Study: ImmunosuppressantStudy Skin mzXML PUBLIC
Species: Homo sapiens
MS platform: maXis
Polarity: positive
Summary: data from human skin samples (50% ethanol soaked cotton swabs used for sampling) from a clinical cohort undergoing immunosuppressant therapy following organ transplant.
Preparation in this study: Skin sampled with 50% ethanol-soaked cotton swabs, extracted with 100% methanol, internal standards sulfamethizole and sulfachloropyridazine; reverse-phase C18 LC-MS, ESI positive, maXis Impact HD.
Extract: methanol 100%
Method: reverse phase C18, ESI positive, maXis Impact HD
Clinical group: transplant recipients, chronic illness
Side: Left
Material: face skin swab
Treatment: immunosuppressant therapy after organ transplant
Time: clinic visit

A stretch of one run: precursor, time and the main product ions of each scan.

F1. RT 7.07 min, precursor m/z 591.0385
> 70 %: m/z 283.2617	311.2933
10–30 %: m/z 133.0858	177.1114	589.4343	312.2973	284.2621	121.1017	419.2194
≤ 10 %: m/z 190.1203

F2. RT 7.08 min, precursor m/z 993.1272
> 70 %: m/z 311.2932
10–30 %: m/z 133.0860	312.2975	177.1116	89.0595
≤ 10 %: m/z 313.2969	283.1734	221.1350	178.1174	188.1030

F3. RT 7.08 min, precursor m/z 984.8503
> 70 %: m/z 311.2935
10–30 %: m/z 312.2961	177.1131	133.0860	89.0609
≤ 10 %: m/z 283.1742	221.1369	421.2395	188.1023	87.0443

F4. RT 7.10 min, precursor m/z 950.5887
> 70 %: m/z 311.2915
10–30 %: m/z 312.2944	133.0854	177.1101
≤ 10 %: m/z 89.0604	188.1010	221.1373	283.1708	166.0888	115.0756

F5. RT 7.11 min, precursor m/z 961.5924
> 70 %: m/z 311.2912
10–30 %: m/z 312.2941	177.1099	133.0852	89.0593
≤ 10 %: m/z 221.1354	377.2081	144.0735	87.0453	283.1719

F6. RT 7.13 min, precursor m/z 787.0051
> 70 %: m/z 283.2606
10–30 %: m/z 284.2624	133.0849
≤ 10 %: m/z 311.2892	177.1109	184.0731	285.2680	312.2945	377.2136	221.1344

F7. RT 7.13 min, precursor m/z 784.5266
> 70 %: m/z 283.2612
10–30 %: m/z 284.2637	311.2919	177.1097
≤ 10 %: m/z 133.0859	184.0714	285.2668	221.1368	377.2115	239.1505

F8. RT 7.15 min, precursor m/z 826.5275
> 70 %: m/z 311.2935
30–70 %: m/z 495.3388	312.2965	177.1116
10–30 %: m/z 133.0905	307.2608	89.0613	283.2618	221.1340	498.2841

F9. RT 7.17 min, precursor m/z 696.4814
> 70 %: m/z 283.2632
10–30 %: m/z 311.2942	284.2657	133.0865
≤ 10 %: m/z 177.1123	312.2979	89.0605	377.2145	188.1025

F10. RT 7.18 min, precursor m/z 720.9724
> 70 %: m/z 283.2629
10–30 %: m/z 284.2657	311.2940	133.0856
≤ 10 %: m/z 177.1125	312.2975	377.2158	89.0601	285.2688

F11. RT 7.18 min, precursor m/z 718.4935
> 70 %: m/z 283.2622
10–30 %: m/z 311.2922	284.2656	133.0862
≤ 10 %: m/z 177.1119	312.2978	89.0607	377.2139	221.1358	87.0443

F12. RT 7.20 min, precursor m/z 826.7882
> 70 %: m/z 311.2948
10–30 %: m/z 312.2980	133.0865	177.1124
≤ 10 %: m/z 89.0612	283.1770	377.2160	331.1746	221.1396	421.2451

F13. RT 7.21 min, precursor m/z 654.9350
> 70 %: m/z 283.2639
10–30 %: m/z 284.2669
≤ 10 %: m/z 311.2947	133.0869	177.1128

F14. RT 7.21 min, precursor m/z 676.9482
> 70 %: m/z 283.2636
10–30 %: m/z 284.2674	311.2946
≤ 10 %: m/z 177.1138	133.0865	89.0604	312.2978	377.2156

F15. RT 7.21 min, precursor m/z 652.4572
> 70 %: m/z 283.2637
10–30 %: m/z 284.2671	311.2948
≤ 10 %: m/z 133.0871	177.1127	89.0608

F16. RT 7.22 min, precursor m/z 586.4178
> 70 %: m/z 283.2641
10–30 %: m/z 284.2672
≤ 10 %: m/z 133.0870

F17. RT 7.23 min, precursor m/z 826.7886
> 70 %: m/z 311.2962
10–30 %: m/z 312.2988	283.2674	177.1125	133.0872	481.2538	269.1928	434.9150	776.7187	267.2662

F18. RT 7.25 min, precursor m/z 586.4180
> 70 %: m/z 283.2637
10–30 %: m/z 284.2669
≤ 10 %: m/z 133.0864

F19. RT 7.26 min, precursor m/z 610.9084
> 70 %: m/z 283.2636
10–30 %: m/z 284.2665
≤ 10 %: m/z 311.2943	133.0871	89.0605	177.1116	377.2149

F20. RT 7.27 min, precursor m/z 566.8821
> 70 %: m/z 283.2640
10–30 %: m/z 284.2671
≤ 10 %: m/z 133.0865

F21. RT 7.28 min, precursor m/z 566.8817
> 70 %: m/z 283.2636
10–30 %: m/z 284.2669
≤ 10 %: m/z 133.0867

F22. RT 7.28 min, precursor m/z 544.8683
> 70 %: m/z 283.2637
10–30 %: m/z 284.2666
≤ 10 %: m/z 133.0864

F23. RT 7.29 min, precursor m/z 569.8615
> 70 %: m/z 283.2634
30–70 %: m/z 569.8605
10–30 %: m/z 284.2668
≤ 10 %: m/z 311.2942	285.2691	333.1874	377.2146	421.2386	133.0872

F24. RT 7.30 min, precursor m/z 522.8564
> 70 %: m/z 283.2641
10–30 %: m/z 284.2673

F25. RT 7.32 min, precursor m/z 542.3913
> 70 %: m/z 283.2634
10–30 %: m/z 284.2661
≤ 10 %: m/z 133.0868	89.0599

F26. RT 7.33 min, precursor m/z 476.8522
> 70 %: m/z 283.2632
10–30 %: m/z 284.2661
≤ 10 %: m/z 133.0864

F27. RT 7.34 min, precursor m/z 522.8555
> 70 %: m/z 283.2627
10–30 %: m/z 284.2684	89.0602
≤ 10 %: m/z 285.2747	133.0891	333.1938	377.2124	95.0868	177.1137	521.3464

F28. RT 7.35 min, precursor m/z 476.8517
> 70 %: m/z 283.2628
10–30 %: m/z 284.2661
≤ 10 %: m/z 95.0858	133.0858	89.0596

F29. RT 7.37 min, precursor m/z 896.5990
> 70 %: m/z 896.5996
≤ 10 %: m/z 283.2628	284.2663	285.2702

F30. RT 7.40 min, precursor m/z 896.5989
> 70 %: m/z 896.6003
10–30 %: m/z 283.2648	893.5763	284.2654	285.2649	311.2905
≤ 10 %: m/z 894.6054	89.0609	133.0879	413.2409

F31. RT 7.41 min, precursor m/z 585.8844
> 70 %: m/z 311.2932
30–70 %: m/z 583.3822
10–30 %: m/z 283.2640	377.2139	177.1126	89.0614	312.3003	107.0866
≤ 10 %: m/z 361.2290	133.0872

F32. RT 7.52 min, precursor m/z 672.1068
> 70 %: m/z 311.2932
10–30 %: m/z 312.2963	133.0856	177.1127	283.2611
≤ 10 %: m/z 339.3254	377.2127	313.2973	340.3274	89.0594

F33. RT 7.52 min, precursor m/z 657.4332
> 70 %: m/z 311.2936
10–30 %: m/z 312.2985	133.0874	339.3223
≤ 10 %: m/z 177.1134	283.2614	377.2132	221.1390	313.3005	283.1745

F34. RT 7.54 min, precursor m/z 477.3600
> 70 %: m/z 283.2626
10–30 %: m/z 363.1672	475.3203	133.0896	251.0490	227.1840	351.2864	391.2870
≤ 10 %: m/z 325.1134	161.1340

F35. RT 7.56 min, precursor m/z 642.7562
> 70 %: m/z 311.2928
30–70 %: m/z 640.4608
10–30 %: m/z 133.0832	89.0619	312.2965	211.0928	331.2294	197.0796	235.2018	639.4371

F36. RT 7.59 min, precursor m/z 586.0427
> 70 %: m/z 311.2938
10–30 %: m/z 312.2954	133.0861	177.1113
≤ 10 %: m/z 421.2396	377.2133	313.3009	569.3143	283.2656	89.0587

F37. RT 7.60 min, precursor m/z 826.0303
> 70 %: m/z 311.2931
30–70 %: m/z 826.0209	312.2961
10–30 %: m/z 283.2633	133.0852
≤ 10 %: m/z 823.5538	313.3025	166.0936	824.0459	683.3555

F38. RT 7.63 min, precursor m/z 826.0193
> 70 %: m/z 311.2938
30–70 %: m/z 826.0157	312.2968
10–30 %: m/z 283.2605
≤ 10 %: m/z 133.0852	823.5270	313.2998	377.2117	177.1095	283.1710

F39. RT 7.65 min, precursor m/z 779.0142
> 70 %: m/z 311.2946
10–30 %: m/z 312.2977
≤ 10 %: m/z 133.0858	177.1124

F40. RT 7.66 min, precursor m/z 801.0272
> 70 %: m/z 311.2946
10–30 %: m/z 312.2966	133.0857	283.2635	177.1127
≤ 10 %: m/z 799.0435	798.5417	284.2641	799.5130	353.2259

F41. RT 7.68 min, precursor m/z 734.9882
> 70 %: m/z 311.2946
10–30 %: m/z 312.2977
≤ 10 %: m/z 133.0864	177.1120

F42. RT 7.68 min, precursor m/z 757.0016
> 70 %: m/z 311.2945
10–30 %: m/z 312.2977
≤ 10 %: m/z 133.0861	177.1125

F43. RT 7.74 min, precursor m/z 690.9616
> 70 %: m/z 311.2940
10–30 %: m/z 312.2969
≤ 10 %: m/z 133.0865	177.1115	313.3006	89.0600

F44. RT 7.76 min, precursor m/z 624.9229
> 70 %: m/z 311.2946
10–30 %: m/z 312.2975
≤ 10 %: m/z 133.0862

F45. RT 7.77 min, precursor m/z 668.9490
> 70 %: m/z 311.2936
10–30 %: m/z 312.2967	133.0866
≤ 10 %: m/z 313.3000	377.2167	89.0610

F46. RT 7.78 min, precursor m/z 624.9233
> 70 %: m/z 311.2945
10–30 %: m/z 312.2974
≤ 10 %: m/z 133.0858

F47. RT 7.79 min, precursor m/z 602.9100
> 70 %: m/z 311.2946
10–30 %: m/z 312.2975
≤ 10 %: m/z 133.0866

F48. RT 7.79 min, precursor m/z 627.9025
> 70 %: m/z 311.2942
30–70 %: m/z 627.9025
10–30 %: m/z 312.2973
≤ 10 %: m/z 313.2999	377.2131	421.2416	133.0872	177.1115

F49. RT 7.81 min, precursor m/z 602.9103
> 70 %: m/z 311.2944
10–30 %: m/z 312.2975
≤ 10 %: m/z 133.0863	177.1119

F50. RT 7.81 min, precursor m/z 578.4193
> 70 %: m/z 311.2947
10–30 %: m/z 312.2978
≤ 10 %: m/z 133.0863

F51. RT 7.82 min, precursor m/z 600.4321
> 70 %: m/z 311.2945
10–30 %: m/z 312.2973
≤ 10 %: m/z 133.0864	313.3020	89.0601

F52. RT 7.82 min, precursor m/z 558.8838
> 70 %: m/z 311.2946
10–30 %: m/z 312.2975

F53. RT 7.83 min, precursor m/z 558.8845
> 70 %: m/z 311.2950
10–30 %: m/z 312.2980
≤ 10 %: m/z 133.0865

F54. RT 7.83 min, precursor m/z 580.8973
> 70 %: m/z 311.2947
10–30 %: m/z 312.2974
≤ 10 %: m/z 133.0858	313.3006

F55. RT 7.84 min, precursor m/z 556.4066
> 70 %: m/z 311.2947
10–30 %: m/z 312.2974
≤ 10 %: m/z 133.0864

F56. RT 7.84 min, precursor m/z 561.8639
> 70 %: m/z 311.2943
30–70 %: m/z 561.8622
10–30 %: m/z 312.2975
≤ 10 %: m/z 313.2995

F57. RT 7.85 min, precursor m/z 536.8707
> 70 %: m/z 311.2945
10–30 %: m/z 312.2976
≤ 10 %: m/z 133.0863

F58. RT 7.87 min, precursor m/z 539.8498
> 70 %: m/z 311.2938
30–70 %: m/z 539.8494
10–30 %: m/z 312.2984
≤ 10 %: m/z 377.2135	537.3757	313.2985	95.0859	421.2400

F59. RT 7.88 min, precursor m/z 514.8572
> 70 %: m/z 311.2944
10–30 %: m/z 312.2964
≤ 10 %: m/z 133.0860	313.3000

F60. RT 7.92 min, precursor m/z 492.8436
> 70 %: m/z 311.2914
10–30 %: m/z 312.2936	393.2162
≤ 10 %: m/z 303.1525	481.2687	268.2754	90.0650	295.0693	313.2524	101.0655

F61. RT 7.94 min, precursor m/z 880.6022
> 70 %: m/z 880.6023
≤ 10 %: m/z 312.2954	311.2934	313.2996	283.2621

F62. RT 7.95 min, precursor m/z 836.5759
> 70 %: m/z 836.5766
≤ 10 %: m/z 312.2957	311.2932	313.3006	283.2616

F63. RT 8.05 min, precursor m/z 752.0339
> 70 %: m/z 283.2628
10–30 %: m/z 284.2661	311.2947
≤ 10 %: m/z 749.4828	377.2118	750.4803	133.0856	312.2975	89.0603	285.2672

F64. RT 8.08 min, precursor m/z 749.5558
> 70 %: m/z 283.2627
10–30 %: m/z 284.2661	311.2940
≤ 10 %: m/z 133.0869	177.1123	255.2330	377.2135	312.2954	747.4740

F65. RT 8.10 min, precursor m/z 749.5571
> 70 %: m/z 283.2626
10–30 %: m/z 284.2660
≤ 10 %: m/z 311.2932	747.4952	177.1131	133.0868

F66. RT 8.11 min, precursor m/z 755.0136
> 70 %: m/z 283.2628
10–30 %: m/z 755.0148	284.2653	311.2942
≤ 10 %: m/z 133.0865	377.2136	255.2301	751.4849	333.1884	177.1115

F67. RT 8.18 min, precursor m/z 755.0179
> 70 %: m/z 283.2625
10–30 %: m/z 284.2663	755.0129	311.2937
≤ 10 %: m/z 117.0913	255.2300	133.0860	377.2156	177.1124	312.2969

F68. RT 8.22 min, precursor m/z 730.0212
> 70 %: m/z 283.2631
10–30 %: m/z 284.2668
≤ 10 %: m/z 311.2946	339.3249	377.2163	177.1116	95.0869	133.0853

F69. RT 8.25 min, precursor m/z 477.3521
> 70 %: m/z 477.3535
10–30 %: m/z 283.2665
≤ 10 %: m/z 284.2662	223.0646	299.0621	193.1125	98.0710	143.0660	239.0907	181.1279

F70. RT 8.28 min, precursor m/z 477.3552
> 70 %: m/z 477.3557
10–30 %: m/z 361.1963
≤ 10 %: m/z 362.1996	413.2609	101.0578	417.2558	306.1378	195.1802	334.1718	250.0704

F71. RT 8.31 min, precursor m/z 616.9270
> 70 %: m/z 339.3260
30–70 %: m/z 340.3289
≤ 10 %: m/z 133.0865	614.9356	614.4351	177.1128	339.2644	283.2631	341.3321	89.0614

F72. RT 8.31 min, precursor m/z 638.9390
> 70 %: m/z 339.3259
10–30 %: m/z 340.3297	133.0867	377.2155	311.2943	89.0615
≤ 10 %: m/z 283.2649	636.4538	227.1270	91.0564

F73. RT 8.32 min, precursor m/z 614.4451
> 70 %: m/z 339.3272
10–30 %: m/z 340.3290
≤ 10 %: m/z 311.2940	283.2630	133.0857	284.2658	89.0605	341.3290	377.2150	312.2976

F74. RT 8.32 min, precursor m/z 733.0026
> 70 %: m/z 283.2636
30–70 %: m/z 733.0013
10–30 %: m/z 284.2666
≤ 10 %: m/z 731.4735	311.2943	285.2705	377.2177	255.2310

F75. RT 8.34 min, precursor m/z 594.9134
> 70 %: m/z 339.3259
30–70 %: m/z 340.3284
≤ 10 %: m/z 311.2939	133.0861	177.1145	569.3154	592.4277	221.1371	421.2391	89.0592

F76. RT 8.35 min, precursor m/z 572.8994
> 70 %: m/z 339.3260
10–30 %: m/z 340.3285
≤ 10 %: m/z 263.1631	133.0869	341.3329	109.1023

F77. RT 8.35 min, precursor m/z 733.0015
> 70 %: m/z 283.2630
30–70 %: m/z 733.0025
10–30 %: m/z 731.4703	284.2664
≤ 10 %: m/z 311.2944	249.1083	377.2173	285.2705

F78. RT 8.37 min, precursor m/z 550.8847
> 70 %: m/z 339.3258
10–30 %: m/z 340.3288
≤ 10 %: m/z 341.3344	177.1119	311.2929	89.0617	548.3862

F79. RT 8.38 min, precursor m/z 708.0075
> 70 %: m/z 283.2629
10–30 %: m/z 284.2659
≤ 10 %: m/z 311.2921	377.2146

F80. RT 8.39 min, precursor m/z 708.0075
> 70 %: m/z 283.2624
10–30 %: m/z 284.2657

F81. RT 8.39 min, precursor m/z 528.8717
> 70 %: m/z 339.3249
10–30 %: m/z 340.3280
≤ 10 %: m/z 191.1066	142.9341	341.3367	167.1066	275.1224	209.1181	197.1162	527.3602

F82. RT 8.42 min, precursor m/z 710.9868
> 70 %: m/z 283.2628
30–70 %: m/z 710.9879
10–30 %: m/z 284.2659
≤ 10 %: m/z 311.2946	377.2127	285.2702

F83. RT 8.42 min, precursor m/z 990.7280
> 70 %: m/z 339.3252
10–30 %: m/z 340.3287	311.2924	133.0855	283.2613	990.7271
≤ 10 %: m/z 177.1116	309.1911	89.0598	533.3868

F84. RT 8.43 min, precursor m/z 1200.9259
> 70 %: m/z 311.2942	283.2632
10–30 %: m/z 312.2968	1200.9264	284.2662
≤ 10 %: m/z 355.3203	327.2881	285.2722	313.3017

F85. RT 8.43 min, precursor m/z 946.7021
> 70 %: m/z 339.3253
10–30 %: m/z 340.3288	311.2925
≤ 10 %: m/z 946.6937	133.0864	177.1110	283.2638	341.3311	312.2988	929.6779

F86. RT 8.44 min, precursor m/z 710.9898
> 70 %: m/z 283.2634
30–70 %: m/z 710.9883
10–30 %: m/z 284.2670
≤ 10 %: m/z 285.2691	311.2942	377.2119

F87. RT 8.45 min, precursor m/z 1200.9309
> 70 %: m/z 311.2944	283.2634
10–30 %: m/z 1200.9271	312.2980	284.2652
≤ 10 %: m/z 415.3442	285.2722	133.0860

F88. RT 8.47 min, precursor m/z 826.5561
> 70 %: m/z 311.2944
30–70 %: m/z 283.2625
10–30 %: m/z 227.1312	333.1922	312.2991	284.2668
≤ 10 %: m/z 275.2014	483.3639	133.0885	823.5401

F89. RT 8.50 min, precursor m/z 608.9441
> 70 %: m/z 311.2950	283.2631
30–70 %: m/z 173.1531	312.2960
10–30 %: m/z 115.1109	145.1026	231.1953	606.4344	429.2828	487.3213

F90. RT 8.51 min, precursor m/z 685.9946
> 70 %: m/z 283.2629
10–30 %: m/z 284.2669
≤ 10 %: m/z 311.2920	285.2657	227.1260	403.2449

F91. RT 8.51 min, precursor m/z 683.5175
> 70 %: m/z 283.2622
10–30 %: m/z 284.2668	311.2928
≤ 10 %: m/z 227.1322	680.4803	399.2377	109.1018	89.0593	333.1880	133.0842

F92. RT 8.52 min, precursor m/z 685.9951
> 70 %: m/z 283.2635
10–30 %: m/z 284.2672
≤ 10 %: m/z 311.2950	285.2692

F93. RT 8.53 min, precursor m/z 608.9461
> 70 %: m/z 283.2604
30–70 %: m/z 311.2935	153.0913	606.5043
10–30 %: m/z 95.0873	369.2523	117.0934	431.2897	211.0999	291.2133

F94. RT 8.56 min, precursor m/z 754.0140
> 70 %: m/z 311.2944	283.2633
30–70 %: m/z 87.0448	284.2657	312.2982	421.2468
10–30 %: m/z 133.0875	377.2181	151.1109	475.2851

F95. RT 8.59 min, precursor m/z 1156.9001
> 70 %: m/z 311.2937	283.2628
10–30 %: m/z 312.2970	284.2666	1156.8999
≤ 10 %: m/z 355.3195	327.2870	313.3003

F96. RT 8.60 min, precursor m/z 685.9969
> 70 %: m/z 283.2637
10–30 %: m/z 284.2668
≤ 10 %: m/z 311.2952	255.2321

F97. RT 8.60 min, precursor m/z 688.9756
> 70 %: m/z 283.2635
30–70 %: m/z 688.9761
10–30 %: m/z 284.2667
≤ 10 %: m/z 311.2947	285.2689	255.2316

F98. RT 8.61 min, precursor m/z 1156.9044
> 70 %: m/z 311.2948	283.2636
10–30 %: m/z 312.2966	1156.9020	284.2664
≤ 10 %: m/z 355.3203	309.2794	327.2918

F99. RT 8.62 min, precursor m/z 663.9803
> 70 %: m/z 283.2634
10–30 %: m/z 284.2667
≤ 10 %: m/z 311.2941	661.4699	662.4697	239.2394	255.2332	477.3539

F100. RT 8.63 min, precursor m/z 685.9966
> 70 %: m/z 283.2636
10–30 %: m/z 284.2669
≤ 10 %: m/z 255.2313	311.2943

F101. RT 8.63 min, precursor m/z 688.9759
> 70 %: m/z 283.2633
30–70 %: m/z 688.9757
10–30 %: m/z 284.2667
≤ 10 %: m/z 311.2954

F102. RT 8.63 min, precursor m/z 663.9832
> 70 %: m/z 283.2631
10–30 %: m/z 284.2668
≤ 10 %: m/z 661.4640	311.2949	285.2670

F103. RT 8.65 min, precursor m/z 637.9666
> 70 %: m/z 173.1534
30–70 %: m/z 635.4446	283.2625	635.4812	117.0910	311.2936	115.1110	387.2690	231.1945
10–30 %: m/z 209.0799

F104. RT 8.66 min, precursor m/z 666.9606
> 70 %: m/z 283.2622
30–70 %: m/z 666.9594
10–30 %: m/z 284.2665
≤ 10 %: m/z 311.2918	285.2668	333.1924

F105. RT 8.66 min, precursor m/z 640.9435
> 70 %: m/z 640.9442
10–30 %: m/z 283.2625
≤ 10 %: m/z 311.2941	173.1537	411.3559	311.2207	284.2658	485.3451	622.4247	487.3194

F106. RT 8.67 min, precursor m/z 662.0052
> 70 %: m/z 283.2629
10–30 %: m/z 284.2656

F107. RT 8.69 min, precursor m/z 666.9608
> 70 %: m/z 283.2628
30–70 %: m/z 666.9618
10–30 %: m/z 284.2663
≤ 10 %: m/z 311.2952	377.2150	285.2692	421.2404

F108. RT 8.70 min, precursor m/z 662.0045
> 70 %: m/z 283.2629
10–30 %: m/z 284.2662

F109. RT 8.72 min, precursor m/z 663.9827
> 70 %: m/z 283.2636
10–30 %: m/z 284.2667

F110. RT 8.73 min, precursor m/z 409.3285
> 70 %: m/z 409.3282
≤ 10 %: m/z 130.1360	135.0797	109.0678	173.0955	283.1410	347.9843	129.0611	125.1011	203.1866

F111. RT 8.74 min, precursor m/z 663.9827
> 70 %: m/z 283.2632
10–30 %: m/z 284.2664
≤ 10 %: m/z 255.2321

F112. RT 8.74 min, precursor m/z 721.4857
> 70 %: m/z 721.4857
10–30 %: m/z 311.2941	283.2633	719.4916	465.2488
≤ 10 %: m/z 533.3788	505.3538	367.3524	239.1240	284.2640

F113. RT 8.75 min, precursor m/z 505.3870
> 70 %: m/z 505.3849
10–30 %: m/z 457.2782	503.2851
≤ 10 %: m/z 98.0710	347.2343	84.0604	251.1371	95.0847	90.9764	131.0870

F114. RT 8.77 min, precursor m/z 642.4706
> 70 %: m/z 283.2626
10–30 %: m/z 284.2667
≤ 10 %: m/z 211.0934	311.2927	642.4711	285.2693	255.2308

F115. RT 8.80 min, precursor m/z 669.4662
> 70 %: m/z 669.4659	666.4606
30–70 %: m/z 666.9605	667.4635
10–30 %: m/z 667.9627
≤ 10 %: m/z 311.2921	283.2627	173.1532	411.3607	151.1107

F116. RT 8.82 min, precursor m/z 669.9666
> 70 %: m/z 669.9683
30–70 %: m/z 666.9631
10–30 %: m/z 667.4600	666.4624	347.2214	667.9691
≤ 10 %: m/z 361.2325	668.4408	283.2615	173.1558

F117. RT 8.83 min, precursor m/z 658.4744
> 70 %: m/z 283.2655
30–70 %: m/z 412.3659	411.3626	284.2675	401.2294	399.2106	658.4742	347.2215	311.2928	115.1143

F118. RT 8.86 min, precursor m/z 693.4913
> 70 %: m/z 693.4910
10–30 %: m/z 691.5034	437.2520	239.1257
≤ 10 %: m/z 477.3551	533.3809	311.2969	283.2634	438.2542	690.4962
